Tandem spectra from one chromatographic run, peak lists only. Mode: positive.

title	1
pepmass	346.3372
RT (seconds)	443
60.080 / 379
62.929 / 433
64.927 / 224
67.054 / 301
69.070 / 392
70.065 / 182
71.049 / 209
71.085 / 466
73.028 / 197
77.038 / 226
81.069 / 351
83.085 / 163
85.101 / 202
87.043 / 229
89.059 / 999
91.053 / 187
93.068 / 185
95.084 / 359
109.100 / 247
133.086 / 203
283.262 / 278
311.293 / 178

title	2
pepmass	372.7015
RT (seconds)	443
60.075 / 329
62.922 / 500
64.920 / 217
67.047 / 383
69.062 / 364
70.058 / 254
71.042 / 268
71.078 / 588
73.021 / 256
77.031 / 218
79.046 / 204
81.062 / 426
83.077 / 245
85.092 / 219
87.034 / 268
89.050 / 999
91.044 / 235
93.060 / 186
95.075 / 391
97.091 / 185
109.090 / 230
283.234 / 325

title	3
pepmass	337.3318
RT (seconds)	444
60.080 / 276
62.928 / 443
64.927 / 213
67.054 / 353
69.069 / 329
70.065 / 243
71.049 / 207
71.085 / 473
73.028 / 212
77.038 / 246
79.054 / 164
81.069 / 320
83.085 / 210
85.100 / 220
87.044 / 205
89.059 / 999
91.054 / 185
93.069 / 167
95.085 / 312
109.100 / 196
133.086 / 211
283.262 / 244

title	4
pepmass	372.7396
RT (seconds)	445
60.081 / 268
62.928 / 432
64.926 / 248
67.054 / 390
69.069 / 300
70.065 / 191
71.048 / 212
71.085 / 476
73.028 / 227
77.038 / 227
79.053 / 175
81.069 / 350
83.085 / 237
85.100 / 208
87.044 / 176
89.059 / 999
91.053 / 201
95.085 / 342
109.101 / 257
133.086 / 183
283.262 / 232
311.293 / 173

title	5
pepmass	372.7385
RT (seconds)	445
60.080 / 170
62.928 / 511
64.927 / 203
67.054 / 437
69.069 / 345
70.065 / 269
71.085 / 519
73.028 / 220
77.038 / 265
79.054 / 193
81.069 / 352
83.085 / 257
85.101 / 272
87.043 / 254
89.059 / 999
91.054 / 214
93.069 / 170
95.085 / 358
97.101 / 182
109.100 / 260
133.086 / 171
283.261 / 274

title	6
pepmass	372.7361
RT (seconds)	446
60.080 / 183
62.928 / 455
64.926 / 202
67.054 / 332
69.069 / 370
70.065 / 186
71.049 / 172
71.085 / 516
73.028 / 220
77.038 / 206
79.054 / 185
81.069 / 325
83.085 / 281
85.101 / 267
87.043 / 223
89.059 / 999
91.054 / 263
95.085 / 345
97.100 / 187
109.101 / 245
133.086 / 199
283.262 / 345

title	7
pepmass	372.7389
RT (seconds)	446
62.929 / 483
64.926 / 220
67.054 / 391
69.070 / 340
70.065 / 219
71.048 / 209
71.085 / 493
73.027 / 232
77.037 / 234
79.054 / 189
81.069 / 362
83.085 / 280
85.100 / 197
87.043 / 266
89.059 / 999
91.054 / 266
93.069 / 203
95.085 / 468
107.085 / 220
109.100 / 225
133.085 / 263
283.261 / 324

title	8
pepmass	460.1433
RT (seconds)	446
62.928 / 458
64.927 / 186
67.053 / 410
69.069 / 339
70.065 / 233
71.049 / 236
71.085 / 460
73.028 / 253
77.038 / 204
79.054 / 180
81.069 / 355
83.085 / 198
85.101 / 235
87.044 / 215
89.059 / 999
91.053 / 225
93.069 / 184
95.085 / 358
109.100 / 212
133.085 / 207
283.262 / 283
439.200 / 305

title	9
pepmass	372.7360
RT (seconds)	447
60.044 / 174
62.928 / 532
64.927 / 212
67.054 / 393
69.069 / 355
70.065 / 284
71.049 / 171
71.085 / 487
73.028 / 221
77.038 / 229
79.053 / 189
81.069 / 348
83.085 / 219
85.101 / 223
87.043 / 217
89.059 / 999
91.054 / 209
95.085 / 387
107.085 / 152
109.100 / 196
133.086 / 244
283.263 / 247

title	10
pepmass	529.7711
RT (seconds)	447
62.928 / 403
64.927 / 181
67.053 / 333
69.069 / 448
70.065 / 233
71.049 / 169
71.085 / 451
73.028 / 275
77.039 / 221
79.054 / 175
81.069 / 332
83.085 / 231
85.101 / 200
87.044 / 208
89.059 / 999
93.069 / 176
95.085 / 366
97.101 / 211
109.100 / 241
283.262 / 299
439.202 / 340
495.264 / 407

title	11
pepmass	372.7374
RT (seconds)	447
60.080 / 171
62.928 / 460
64.926 / 180
67.054 / 432
69.069 / 354
70.065 / 244
71.049 / 232
71.085 / 537
73.028 / 224
77.037 / 235
79.054 / 193
81.069 / 359
83.085 / 242
87.044 / 215
89.059 / 999
91.053 / 178
93.069 / 165
95.085 / 369
107.084 / 168
109.100 / 250
133.085 / 215
283.262 / 257

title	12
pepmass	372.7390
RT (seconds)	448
62.928 / 523
64.927 / 196
67.053 / 346
69.069 / 348
70.065 / 211
71.049 / 242
71.085 / 424
73.027 / 222
77.038 / 174
81.069 / 355
83.085 / 285
85.101 / 216
87.043 / 276
89.059 / 999
91.054 / 230
93.069 / 171
95.085 / 356
97.100 / 160
109.100 / 225
133.085 / 203
283.262 / 280
311.294 / 180

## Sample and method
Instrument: 6540 Q-TOF LC/MS
Preparation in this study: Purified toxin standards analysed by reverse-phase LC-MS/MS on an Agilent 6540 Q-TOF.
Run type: standard
Material: azaspiracid AZA-34
Title: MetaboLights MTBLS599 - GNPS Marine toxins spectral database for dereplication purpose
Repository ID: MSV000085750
